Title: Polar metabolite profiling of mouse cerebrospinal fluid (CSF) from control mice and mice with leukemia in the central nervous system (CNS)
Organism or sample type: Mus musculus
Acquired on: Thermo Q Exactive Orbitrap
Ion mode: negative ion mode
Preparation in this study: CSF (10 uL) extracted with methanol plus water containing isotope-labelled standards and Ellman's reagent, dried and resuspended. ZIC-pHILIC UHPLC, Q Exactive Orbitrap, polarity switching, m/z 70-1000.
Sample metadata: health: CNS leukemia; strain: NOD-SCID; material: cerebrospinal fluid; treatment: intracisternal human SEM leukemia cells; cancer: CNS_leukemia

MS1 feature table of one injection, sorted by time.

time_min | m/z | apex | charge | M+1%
17.22 | 354.860 | 6.7e5 | - | -
17.22 | 771.748 | 5.4e6 | 1 | 14
17.22 | 480.853 | 5.0e6 | - | -
17.22 | 791.744 | 4.8e6 | - | -
17.22 | 402.873 | 2.6e6 | - | -
17.22 | 864.723 | 2.5e6 | - | -
17.22 | 416.948 | 2.5e6 | - | -
17.22 | 129.019 | 2.4e6 | - | -
17.22 | 306.985 | 2.0e6 | - | -
17.22 | 246.898 | 1.9e6 | - | -
17.22 | 970.687 | 1.7e6 | - | -
17.22 | 633.297 | 1.3e6 | 1 | 13
17.22 | 259.985 | 1.2e6 | - | -
17.22 | 789.407 | 9.4e5 | - | -
17.22 | 760.758 | 9.4e5 | - | -
17.22 | 838.062 | 9.0e5 | - | -
17.22 | 294.921 | 8.4e5 | - | -
17.22 | 646.792 | 6.8e5 | - | -
17.22 | 416.900 | 5.7e5 | - | -
17.22 | 364.992 | 4.3e5 | - | -
17.25 | 897.708 | 3.2e6 | - | -
17.25 | 931.697 | 1.9e6 | 1 | 47
17.25 | 295.405 | 1.1e6 | - | -
17.25 | 183.984 | 6.8e5 | - | -
17.25 | 590.816 | 6.7e5 | - | -
17.25 | 343.897 | 5.2e5 | - | -
17.25 | 420.865 | 4.5e5 | - | -
17.27 | 666.283 | 1.5e6 | - | -
17.27 | 580.814 | 4.9e5 | - | -
17.28 | 348.388 | 4.1e6 | 1 | 8
17.28 | 295.907 | 3.7e6 | - | -
17.28 | 758.758 | 3.0e6 | - | -
17.28 | 441.864 | 2.8e6 | - | -
17.28 | 189.943 | 1.5e6 | - | -
17.28 | 277.925 | 1.2e6 | - | -
17.28 | 400.847 | 1.1e6 | - | -
17.28 | 100.002 | 1.1e6 | - | -
17.28 | 683.444 | 1.1e6 | - | -
17.28 | 334.880 | 9.7e5 | - | -
17.28 | 270.929 | 9.7e5 | - | -
17.28 | 898.210 | 9.2e5 | 2 | 70
17.28 | 377.903 | 6.8e5 | 1 | 37
17.28 | 100.987 | 6.5e5 | - | -
17.28 | 586.819 | 5.1e5 | - | -
17.28 | 315.402 | 4.6e5 | - | -
17.30 | 229.935 | 4.2e6 | - | -
17.30 | 294.890 | 7.0e5 | - | -
17.30 | 145.984 | 5.3e6 | - | -
17.30 | 844.727 | 4.9e6 | 1 | 15
17.30 | 272.922 | 4.6e6 | - | -
17.30 | 908.712 | 4.0e6 | 1 | 16
17.30 | 877.713 | 3.9e6 | 1 | 16
17.30 | 296.920 | 3.4e6 | - | -
17.30 | 526.829 | 2.6e6 | 1 | 10
17.30 | 336.901 | 2.4e6 | - | -
17.30 | 362.892 | 2.4e6 | - | -
17.30 | 402.884 | 2.2e6 | - | -
17.30 | 560.318 | 1.8e6 | 2 | 47
17.30 | 802.746 | 1.8e6 | - | -
17.30 | 442.865 | 1.7e6 | - | -
17.30 | 983.677 | 1.7e6 | - | -
17.30 | 613.301 | 1.6e6 | - | -
17.30 | 950.692 | 1.5e6 | - | -
17.30 | 692.786 | 1.4e6 | 1 | 12
17.30 | 205.966 | 1.4e6 | - | -
17.30 | 294.897 | 1.4e6 | - | -
17.30 | 772.250 | 1.4e6 | - | -
17.30 | 162.953 | 1.3e6 | - | -
17.30 | 271.938 | 1.2e6 | - | -
17.30 | 99.009 | 1.1e6 | - | -
17.30 | 860.051 | 1.0e6 | - | -
17.30 | 845.229 | 9.4e5 | 2 | 79
17.30 | 866.724 | 9.4e5 | - | -
17.30 | 855.731 | 9.3e5 | - | -
17.30 | 696.777 | 8.7e5 | - | -
17.30 | 91.639 | 8.4e5 | - | -
17.30 | 895.372 | 8.3e5 | - | -
17.30 | 387.879 | 7.2e5 | - | -
17.30 | 931.194 | 7.1e5 | - | -
17.30 | 188.956 | 6.5e5 | - | -
17.30 | 574.821 | 6.5e5 | - | -
17.30 | 91.638 | 6.1e5 | - | -
17.30 | 813.738 | 6.1e5 | - | -
17.30 | 789.743 | 5.7e5 | - | -
17.30 | 102.990 | 5.3e5 | - | -
17.30 | 626.812 | 5.2e5 | - | -
17.30 | 103.413 | 5.1e5 | - | -
17.30 | 917.703 | 4.8e5 | - | -
17.30 | 984.178 | 4.5e5 | - | -
17.30 | 752.759 | 4.3e5 | - | -
17.32 | 652.792 | 4.8e6 | 1 | 10
17.32 | 484.851 | 3.8e6 | - | -
17.32 | 296.908 | 1.7e6 | - | -
17.32 | 310.935 | 5.1e5 | - | -
17.33 | 96.988 | 4.8e6 | - | -
17.33 | 162.967 | 1.2e6 | - | -
17.33 | 719.266 | 1.2e6 | - | -
17.33 | 150.963 | 1.1e6 | - | -
17.33 | 228.944 | 1.1e6 | - | -
17.33 | 134.973 | 9.1e5 | - | -
17.33 | 767.418 | 9.1e5 | - | -
17.33 | 161.976 | 7.9e5 | - | -
17.33 | 873.382 | 7.2e5 | - | -
17.33 | 204.971 | 6.8e5 | - | -
17.33 | 171.960 | 6.5e5 | - | -
17.33 | 389.878 | 5.9e5 | - | -
17.33 | 185.976 | 5.3e5 | - | -
17.33 | 228.917 | 5.2e5 | - | -
17.33 | 400.834 | 4.9e5 | - | -
17.33 | 257.982 | 4.8e5 | - | -
17.33 | 127.004 | 4.7e5 | - | -
17.33 | 122.972 | 4.3e5 | - | -
17.36 | 165.973 | 1.2e6 | - | -
17.36 | 792.245 | 9.9e5 | - | -
17.36 | 878.213 | 9.6e5 | - | -
17.36 | 633.797 | 6.8e5 | - | -
17.36 | 245.959 | 5.8e5 | - | -
17.36 | 124.972 | 5.5e5 | - | -
17.38 | 686.281 | 1.5e6 | - | -
17.38 | 368.384 | 4.5e6 | 1 | 7
17.38 | 453.851 | 3.6e6 | - | -
17.38 | 719.768 | 1.8e6 | - | -
17.38 | 311.930 | 1.1e6 | - | -
17.38 | 732.095 | 9.4e5 | - | -
17.38 | 707.773 | 8.7e5 | - | -
17.38 | 123.971 | 6.6e5 | - | -
17.38 | 508.850 | 5.9e5 | - | -
17.38 | 354.893 | 5.1e5 | - | -
17.38 | 376.908 | 4.5e5 | - | -
17.41 | 228.920 | 1.4e6 | - | -
17.41 | 156.955 | 8.7e5 | - | -
17.41 | 754.088 | 7.5e5 | - | -
17.41 | 749.766 | 6.9e5 | - | -
17.41 | 268.910 | 5.4e5 | - | -
17.44 | 164.964 | 1.9e6 | - | -
17.44 | 468.856 | 1.8e6 | - | -
17.44 | 378.887 | 9.6e5 | - | -
17.44 | 580.313 | 7.3e5 | - | -
17.44 | 643.799 | 4.7e5 | - | -
17.44 | 454.352 | 4.6e5 | - | -
17.46 | 227.966 | 1.2e6 | - | -
17.46 | 167.961 | 9.7e5 | - | -
17.46 | 190.944 | 7.5e5 | - | -
17.46 | 228.941 | 5.7e5 | - | -
17.49 | 246.942 | 9.0e5 | - | -
17.49 | 230.948 | 6.8e5 | - | -
17.49 | 356.905 | 5.0e5 | - | -
17.49 | 168.973 | 4.5e5 | - | -
17.51 | 257.982 | 9.2e5 | - | -
17.51 | 456.940 | 6.8e5 | - | -
17.52 | 163.964 | 2.2e6 | - | -
17.52 | 162.954 | 1.3e6 | - | -
17.52 | 145.014 | 8.1e5 | - | -
17.52 | 587.799 | 7.9e5 | - | -
17.52 | 905.694 | 5.9e5 | - | -
17.52 | 162.905 | 4.4e5 | - | -
17.54 | 746.747 | 9.3e5 | - | -
17.54 | 852.714 | 8.6e5 | - | -
17.54 | 799.730 | 7.5e5 | - | -
17.54 | 303.975 | 6.6e5 | - | -
17.54 | 82.975 | 5.9e5 | - | -
17.57 | 620.786 | 1.7e6 | 1 | 19
17.57 | 260.952 | 1.4e6 | - | -
17.57 | 257.981 | 1.4e6 | - | -
17.57 | 567.803 | 1.4e6 | - | -
17.57 | 162.968 | 1.1e6 | - | -
17.57 | 99.009 | 1.0e6 | - | -
17.57 | 832.715 | 7.3e5 | - | -
17.57 | 356.375 | 6.2e5 | - | -
17.57 | 376.870 | 5.0e5 | - | -
17.57 | 362.993 | 4.4e5 | - | -
17.57 | 127.004 | 4.3e5 | - | -
17.59 | 840.705 | 3.1e6 | - | -
17.59 | 946.670 | 1.5e6 | - | -
17.59 | 640.782 | 1.5e6 | 1 | 24
17.59 | 693.766 | 1.3e6 | - | -
17.59 | 779.734 | 1.3e6 | - | -
17.59 | 726.751 | 9.8e5 | - | -
17.59 | 668.765 | 8.7e5 | - | -
17.59 | 461.838 | 7.8e5 | - | -
17.59 | 100.988 | 5.6e5 | - | -
17.59 | 774.732 | 5.1e5 | - | -
17.59 | 648.769 | 4.8e5 | - | -
17.59 | 302.891 | 4.8e5 | - | -
17.59 | 523.810 | 4.4e5 | - | -
17.61 | 673.770 | 1.4e6 | - | -
17.61 | 681.757 | 4.6e5 | 1 | 18
17.62 | 438.930 | 1.6e6 | - | -
17.62 | 162.954 | 1.1e6 | - | -
17.62 | 280.948 | 6.2e5 | - | -
17.62 | 356.873 | 4.9e5 | - | -
17.65 | 734.738 | 1.6e6 | - | -
17.65 | 418.841 | 7.5e5 | - | -
17.65 | 409.856 | 7.3e5 | - | -
17.65 | 342.884 | 7.2e5 | - | -
17.65 | 325.957 | 6.5e5 | - | -
17.67 | 355.873 | 4.9e6 | - | -
17.67 | 105.019 | 4.6e6 | - | -
17.67 | 375.870 | 4.3e6 | - | -
17.67 | 628.773 | 4.1e6 | 1 | 8
